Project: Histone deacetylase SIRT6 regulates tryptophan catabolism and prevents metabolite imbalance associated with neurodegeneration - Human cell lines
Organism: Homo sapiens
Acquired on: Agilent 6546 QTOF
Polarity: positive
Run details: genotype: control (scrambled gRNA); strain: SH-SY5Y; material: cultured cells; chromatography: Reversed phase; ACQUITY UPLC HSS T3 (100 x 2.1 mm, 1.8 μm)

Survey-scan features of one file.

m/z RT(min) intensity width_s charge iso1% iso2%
880.758 17.26 1.3e4 9 - - -
925.813 17.26 1.3e4 8 1 66 -
740.637 17.26 1.3e4 10 - - -
400.211 17.26 1.2e4 11 - - -
219.940 17.28 1.4e4 6 - - -
306.818 17.28 1.3e4 19 - - -
221.937 17.28 1.3e4 6 - - -
115.123 17.31 5.2e4 9 - - -
130.097 17.31 4.4e4 15 - - -
104.107 17.31 4.2e4 29 - - -
448.434 17.31 3.4e4 10 1 24 -
176.139 17.31 2.9e4 9 - - -
777.566 17.31 1.4e4 8 1 66 -
431.383 17.31 1.4e4 5 - - -
60.055 17.33 1.7e4 10 - - -
513.412 17.35 3.5e4 13 1 32 -
469.386 17.35 2.8e4 14 1 31 -
393.207 17.35 1.5e4 9 - - -
131.162 17.37 1.3e4 78 - - -
137.071 17.39 3.1e4 14 - - -
261.130 17.39 2.4e4 34 - - -
138.906 17.39 1.6e4 16 - - -
400.826 17.39 1.5e4 8 - - -
355.281 17.41 8.2e4 13 1 24 -
385.291 17.41 5.1e4 14 1 23 -
206.893 17.41 4.4e4 10 - - -
341.265 17.41 3.0e4 14 1 28 -
173.201 17.41 2.9e4 9 - - -
208.890 17.41 2.7e4 10 - - -
96.921 17.41 2.7e4 11 - - -
232.896 17.41 2.6e4 19 - - -
274.880 17.41 2.4e4 9 - - -
649.536 17.41 1.7e4 16 1 45 -
344.865 17.41 1.7e4 9 - - -
402.823 17.41 1.6e4 8 - - -
468.813 17.41 1.5e4 6 - - -
113.107 17.41 1.5e4 46 - - -
470.811 17.41 1.4e4 6 - - -
132.055 17.41 1.4e4 8 - - -
332.839 17.41 1.4e4 6 - - -
334.836 17.41 1.4e4 8 - - -
536.801 17.41 1.3e4 6 - - -
316.847 17.41 1.3e4 122 - - -
276.878 17.41 1.3e4 9 - - -
538.798 17.41 1.3e4 8 - - -
217.104 17.43 6.2e4 31 - - -
82.945 17.43 6.0e4 10 - - -
121.974 17.43 4.4e4 9 - - -
342.868 17.43 3.4e4 8 - - -
410.855 17.43 3.1e4 9 - - -
478.842 17.43 2.7e4 8 - - -
546.829 17.43 2.5e4 9 - - -
150.932 17.43 2.3e4 9 - - -
412.852 17.43 1.9e4 9 - - -
480.839 17.43 1.8e4 8 - - -
548.827 17.43 1.6e4 8 - - -
357.260 17.43 1.5e4 16 - - -
604.788 17.43 1.3e4 6 - - -
123.971 17.43 1.3e4 9 - - -
234.893 17.43 1.2e4 18 - - -
148.935 17.45 7.4e4 10 - - -
284.909 17.45 5.1e4 15 - - -
173.078 17.45 5.0e4 31 - - -
218.919 17.45 4.8e4 14 - - -
185.114 17.45 4.8e4 14 - - -
354.894 17.45 2.4e4 13 - - -
614.817 17.45 2.1e4 8 - - -
682.803 17.45 1.9e4 6 - - -
286.907 17.45 1.8e4 14 - - -
135.003 17.45 1.8e4 16 - - -
750.790 17.45 1.7e4 8 - - -
305.156 17.45 1.6e4 18 - - -
283.093 17.45 1.4e4 11 - - -
684.802 17.45 1.4e4 9 - - -
616.814 17.45 1.3e4 6 - - -
752.789 17.45 1.2e4 6 - - -
352.897 17.47 5.9e4 13 - - -
556.858 17.47 5.6e4 8 - - -
420.884 17.47 5.5e4 11 - - -
488.871 17.47 5.3e4 10 - - -
624.845 17.47 4.4e4 8 - - -
692.833 17.47 4.0e4 6 - - -
760.820 17.47 3.9e4 6 - - -
490.869 17.47 1.8e4 11 - - -
311.255 17.47 1.8e4 24 - - -
422.881 17.47 1.7e4 14 - - -
818.777 17.47 1.7e4 8 - - -
190.901 17.47 1.7e4 11 - - -
558.856 17.47 1.6e4 10 - - -
886.764 17.47 1.6e4 6 - - -
954.748 17.47 1.5e4 9 - - -
626.843 17.47 1.5e4 8 - - -
956.750 17.47 1.2e4 9 - - -
498.900 17.49 9.7e4 10 1 9 -
566.887 17.49 8.9e4 6 - - -
634.874 17.49 8.0e4 5 - - -
702.862 17.49 6.8e4 5 - - -
770.849 17.49 6.2e4 5 - - -
65.012 17.49 6.0e4 13 - - -
325.271 17.49 5.3e4 11 1 21 -
838.836 17.49 5.1e4 5 - - -
906.824 17.49 4.0e4 5 - - -
896.794 17.49 3.3e4 6 - - -
828.808 17.49 3.2e4 8 - - -
974.810 17.49 3.2e4 5 - - -
964.782 17.49 2.4e4 6 - - -
786.823 17.49 1.8e4 5 - - -
265.962 17.49 1.7e4 16 - - -
65.024 17.49 1.6e4 14 - - -
201.232 17.49 1.4e4 13 - - -
854.809 17.49 1.4e4 5 - - -
725.120 17.49 1.3e4 6 - - -
694.830 17.49 1.3e4 9 - - -
106.950 17.51 9.2e4 10 - - -
242.925 17.51 8.0e4 10 - - -
79.989 17.51 7.2e4 15 - - -
446.887 17.51 3.4e4 10 - - -
174.938 17.51 3.4e4 10 - - -
378.899 17.51 3.3e4 11 - - -
514.874 17.51 2.8e4 10 - - -
310.912 17.51 2.7e4 11 - - -
582.861 17.51 2.5e4 10 - - -
385.270 17.51 2.2e4 18 - - -
326.876 17.51 2.1e4 14 - - -
650.848 17.51 2.1e4 10 - - -
162.907 17.51 1.8e4 25 - - -
718.835 17.51 1.8e4 8 - - -
462.852 17.51 1.5e4 10 - - -
922.797 17.51 1.5e4 5 - - -
341.245 17.51 1.4e4 9 - - -
666.814 17.51 1.4e4 9 - - -
530.839 17.51 1.3e4 11 - - -
708.806 17.51 1.3e4 10 - - -
504.845 17.51 1.3e4 13 - - -
572.832 17.51 1.3e4 11 - - -
640.819 17.51 1.3e4 10 - - -
284.331 17.54 7.1e4 6 1 24 -
165.113 17.54 3.6e4 6 - - -
210.148 17.54 1.6e4 16 - - -
436.858 17.54 1.3e4 16 - - -
368.871 17.54 1.3e4 16 - - -
189.052 17.54 1.3e4 20 - - -
312.362 17.56 9.4e4 5 1 26 -
141.113 17.56 6.4e4 9 - - -
131.037 17.56 5.8e4 6 - - -
851.463 17.56 5.0e4 18 1 47 -
194.153 17.56 3.5e4 5 - - -
931.526 17.56 3.5e4 19 1 57 19
157.108 17.56 3.4e4 5 - - -
258.278 17.56 2.9e4 6 - - -
879.497 17.56 2.6e4 18 - - -
919.451 17.56 2.5e4 9 1 40 -
298.346 17.56 2.0e4 5 - - -
857.661 17.56 1.6e4 14 1 59 -
133.034 17.56 1.6e4 8 - - -
108.080 17.56 1.3e4 18 - - -
158.096 17.56 1.3e4 6 - - -
112.050 17.56 1.3e4 8 - - -
987.438 17.56 1.2e4 10 - - -
408.367 17.58 9.4e4 14 1 27 -
452.393 17.58 9.0e4 13 1 28 -
680.478 17.58 8.9e4 11 1 50 12
496.420 17.58 8.7e4 14 1 31 7
257.147 17.58 8.4e4 14 - - -
540.445 17.58 6.9e4 15 1 31 -
526.430 17.58 6.2e4 18 1 30 -
824.526 17.58 6.1e4 16 1 46 19
364.341 17.58 6.0e4 13 1 23 -
176.139 17.58 5.9e4 13 1 17 17
904.589 17.58 5.4e4 6 1 48 -
139.050 17.58 5.2e4 9 - - -
663.453 17.58 4.6e4 13 1 48 -
570.456 17.58 4.4e4 16 1 37 -
380.336 17.58 3.0e4 18 1 26 -
802.512 17.58 2.9e4 15 1 55 -
628.498 17.58 2.8e4 15 1 40 -
556.440 17.58 2.4e4 19 1 37 -
798.509 17.58 2.4e4 15 1 60 -
174.017 17.58 2.1e4 10 - - -
253.140 17.58 1.8e4 5 - - -
874.541 17.58 1.7e4 15 1 55 -
672.524 17.58 1.7e4 16 - - -
151.096 17.58 1.6e4 16 - - -
881.511 17.58 1.5e4 18 - - -
825.448 17.58 1.5e4 19 - - -
336.310 17.58 1.4e4 18 - - -
850.542 17.58 1.3e4 16 - - -
760.582 17.58 1.3e4 26 1 59 -
482.404 17.60 7.6e4 16 1 29 -
438.378 17.60 7.3e4 15 1 29 -
394.352 17.60 6.9e4 15 1 21 -
584.472 17.60 4.5e4 15 1 35 -
720.552 17.60 3.9e4 16 1 41 -
468.388 17.60 3.9e4 16 - - -
512.414 17.60 3.7e4 16 - - -
424.362 17.60 3.7e4 16 1 25 -
614.482 17.60 3.0e4 18 1 40 -
350.326 17.60 2.7e4 15 1 32 -
658.508 17.60 1.8e4 18 1 41 -
195.122 17.60 1.7e4 21 - - -
